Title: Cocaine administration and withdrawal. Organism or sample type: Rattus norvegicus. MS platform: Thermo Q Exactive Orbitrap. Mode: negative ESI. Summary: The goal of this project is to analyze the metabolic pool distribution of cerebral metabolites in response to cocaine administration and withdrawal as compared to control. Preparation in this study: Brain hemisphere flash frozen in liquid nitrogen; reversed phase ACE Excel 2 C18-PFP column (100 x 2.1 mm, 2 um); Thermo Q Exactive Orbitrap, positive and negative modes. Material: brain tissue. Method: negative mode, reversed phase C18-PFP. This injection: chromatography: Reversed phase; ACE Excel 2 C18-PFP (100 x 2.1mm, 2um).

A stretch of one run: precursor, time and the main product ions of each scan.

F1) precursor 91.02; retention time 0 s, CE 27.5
mass = { 90.87,88.88,70.89,58.96 };
relInt = { 100,2,9,6 };

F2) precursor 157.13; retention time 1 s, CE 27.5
mass = { 157.03,139.05,138.41,129.07,127.86,117.15,115.01,112.95,111.09 };
relInt = { 100,4,2,1,1,1,1,9,1 };

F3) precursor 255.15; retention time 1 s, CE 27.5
mass = { 255.05,246.45,244.87,237.97,236.89,235.91,231.89,225.05,214.81,211.01,196.91,193.01,191.97,153.10 };
relInt = { 56,7,6,12,100,17,2,6,13,3,6,4,6,2 };

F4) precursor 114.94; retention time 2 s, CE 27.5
mass = { 115.07,97.02,70.81 };
relInt = { 100,1,3 };

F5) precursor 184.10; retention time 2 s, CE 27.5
mass = { 168.13,166.93,166.23,165.59,164.99,155.08,153.12,151.12,141.20,140.10,139.09,137.03,125.04,124.14,122.99,121.20,116.95,115.56,113.19,111.08,109.00,106.82,100.91,88.91,87.00 };
relInt = { 8,25,7,2,100,11,6,7,21,19,98,3,3,4,9,9,2,5,3,3,11,3,25,44,9 };

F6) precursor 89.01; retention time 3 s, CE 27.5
mass = { 89.00 };
relInt = { 100 };

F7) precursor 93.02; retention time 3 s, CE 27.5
mass = { 92.90 };
relInt = { 100 };

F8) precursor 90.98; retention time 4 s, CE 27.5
mass = { 90.90,89.07,71.05,58.98 };
relInt = { 100,3,5,2 };

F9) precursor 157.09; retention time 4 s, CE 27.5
mass = { 156.98,139.03,112.86,110.96,97.04,87.23 };
relInt = { 100,7,10,1,1,2 };

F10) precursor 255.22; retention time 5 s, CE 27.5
mass = { 255.22,246.99,246.16,237.96,236.92,235.88,233.19,211.08,193.42,180.95,172.90,157.20,150.81,113.13 };
relInt = { 37,21,11,31,100,15,8,14,4,5,3,2,3,7 };

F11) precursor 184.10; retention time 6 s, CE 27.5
mass = { 166.94,166.00,165.13,155.99,155.21,153.03,141.10,140.14,139.07,137.16,126.82,126.05,124.96,122.74,121.19,119.74,117.12,93.24,88.99,87.08,68.93,57.01 };
relInt = { 15,4,51,13,6,8,28,4,100,12,5,4,12,22,9,3,7,5,58,2,10,11 };

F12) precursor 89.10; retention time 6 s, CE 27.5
mass = { 89.07,59.05 };
relInt = { 100,1 };

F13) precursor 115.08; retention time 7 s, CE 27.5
mass = { 114.94,97.04,86.04,71.02 };
relInt = { 100,1,1,3 };

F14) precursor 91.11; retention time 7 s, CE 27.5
mass = { 90.86,89.06,70.98,58.96 };
relInt = { 100,3,7,5 };

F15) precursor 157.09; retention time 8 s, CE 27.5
mass = { 157.07,139.07,129.94,127.13,116.94,113.03,112.02,110.87,101.87,87.04 };
relInt = { 100,2,1,1,2,10,1,1,1,1 };

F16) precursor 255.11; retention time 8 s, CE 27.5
mass = { 254.95,245.98,237.97,236.93,236.25,233.92,227.33,223.10,212.02,211.15,198.18,197.24,196.43,192.40,178.12,153.07,151.17,113.15,100.96 };
relInt = { 65,10,4,100,17,4,5,3,3,36,12,6,3,10,3,2,8,2,5 };

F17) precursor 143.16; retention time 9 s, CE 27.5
mass = { 143.01,125.06,115.04,113.16,105.97,100.35,98.94,98.10,97.12 };
relInt = { 100,7,1,1,2,1,3,1,1 };

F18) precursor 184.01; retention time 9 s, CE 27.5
mass = { 184.02,167.81,167.08,166.05,165.04,156.18,155.02,153.99,153.10,145.90,141.14,139.95,138.97,125.96,125.16,123.18,122.03,114.13,112.83,108.97,101.10,91.99,88.96,68.89,57.00 };
relInt = { 10,6,4,31,54,3,6,5,4,3,16,24,100,3,3,5,3,5,9,10,21,8,66,5,8 };

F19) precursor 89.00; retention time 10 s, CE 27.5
mass = { 88.95,70.94 };
relInt = { 100,1 };

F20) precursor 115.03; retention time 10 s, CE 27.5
mass = { 114.98,96.87,70.97,58.91 };
relInt = { 100,2,1,1 };

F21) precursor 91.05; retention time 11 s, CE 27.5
mass = { 90.97,89.04,70.95,58.96 };
relInt = { 100,4,7,4 };

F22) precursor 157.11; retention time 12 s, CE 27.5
mass = { 157.04,139.10,138.43,128.95,116.90,112.81,85.99 };
relInt = { 100,3,3,1,1,7,1 };

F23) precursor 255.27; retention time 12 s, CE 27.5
mass = { 255.14,246.09,237.93,236.81,235.85,227.11,211.09,193.05,192.22,165.19,163.39,160.96,153.82,137.78,121.12 };
relInt = { 32,3,12,100,5,3,9,7,2,2,3,4,3,4,3 };

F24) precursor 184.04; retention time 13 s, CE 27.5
mass = { 167.17,166.10,165.08,155.05,154.16,141.01,140.04,139.08,136.96,135.12,127.11,125.10,122.99,121.25,113.13,111.17,101.06,93.11,88.94,86.94,79.12,71.03,58.15,57.07 };
relInt = { 4,15,85,2,5,23,30,100,8,3,7,12,9,6,5,6,36,3,40,14,13,6,5,11 };

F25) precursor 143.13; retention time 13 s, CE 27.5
mass = { 143.05,126.09,125.10,119.91,113.88,112.97,98.86,97.88,87.10,82.83 };
relInt = { 100,1,7,1,1,1,6,1,2,1 };

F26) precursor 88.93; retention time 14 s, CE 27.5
mass = { 89.07,87.86 };
relInt = { 100,6 };

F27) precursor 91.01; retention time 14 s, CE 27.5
mass = { 91.05,88.94,70.88,58.95 };
relInt = { 100,3,8,5 };

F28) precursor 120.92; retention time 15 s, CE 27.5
mass = { 120.95,77.08 };
relInt = { 100,5 };

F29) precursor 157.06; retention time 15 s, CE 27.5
mass = { 157.00,138.95,137.96,126.93,115.07,112.92,100.00,99.09,94.79,69.12 };
relInt = { 100,7,1,1,1,10,1,1,2,1 };

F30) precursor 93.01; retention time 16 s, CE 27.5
mass = { 92.92,91.83 };
relInt = { 100,1 };

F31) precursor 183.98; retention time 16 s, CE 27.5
mass = { 170.57,167.39,166.04,165.00,154.03,153.26,147.16,141.10,140.22,139.04,136.23,135.47,123.95,122.92,112.76,111.13,109.13,101.04,96.93,96.08,93.13,92.05,89.01,84.92,82.87,57.17 };
relInt = { 6,6,14,100,9,7,6,8,24,92,3,3,4,11,12,7,9,31,11,8,4,4,72,6,2,4 };

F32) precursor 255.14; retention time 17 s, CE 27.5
mass = { 255.19,246.03,244.88,238.94,238.04,236.81,235.82,232.48,225.07,212.11,210.99,210.15,192.62,189.12,183.03,178.67,149.99 };
relInt = { 54,4,6,5,33,100,16,7,10,3,37,6,15,4,5,2,2 };

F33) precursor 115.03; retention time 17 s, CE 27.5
mass = { 114.98,96.93,70.96 };
relInt = { 100,2,1 };

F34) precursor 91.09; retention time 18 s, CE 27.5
mass = { 90.91,88.95,70.98,58.90 };
relInt = { 100,5,7,4 };

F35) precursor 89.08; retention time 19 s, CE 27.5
mass = { 88.92,58.98 };
relInt = { 100,1 };

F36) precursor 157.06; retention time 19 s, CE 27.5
mass = { 157.00,138.98,137.96,128.93,113.88,112.99,98.90,71.08 };
relInt = { 100,8,1,1,1,4,1,1 };

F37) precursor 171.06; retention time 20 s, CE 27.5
mass = { 171.11,153.95,153.11,151.87,143.10,141.09,140.11,139.06,128.93,127.84,127.10,126.31,125.19,109.02,101.16,97.12,77.04,73.03,59.06 };
relInt = { 100,2,18,5,2,1,2,1,3,2,27,8,4,1,1,1,3,1,1 };

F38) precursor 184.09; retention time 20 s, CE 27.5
mass = { 168.01,167.12,166.00,165.03,155.03,140.96,140.11,138.98,136.92,125.02,123.07,121.00,119.06,116.80,113.15,111.17,108.93,101.01,96.79,93.01,89.03,85.17,73.11,68.91,58.21,56.97 };
relInt = { 3,11,19,86,12,61,42,100,6,12,13,7,7,5,16,9,18,19,10,5,82,14,7,4,7,14 };

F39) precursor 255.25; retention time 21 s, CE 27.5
mass = { 254.92,247.08,246.03,237.93,236.85,236.00,232.96,228.22,226.90,211.14,193.11,183.06,168.05,153.99,112.96 };
relInt = { 49,3,3,18,100,4,3,2,3,3,3,5,2,3,2 };

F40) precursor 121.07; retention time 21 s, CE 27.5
mass = { 120.97,77.03 };
relInt = { 100,2 };
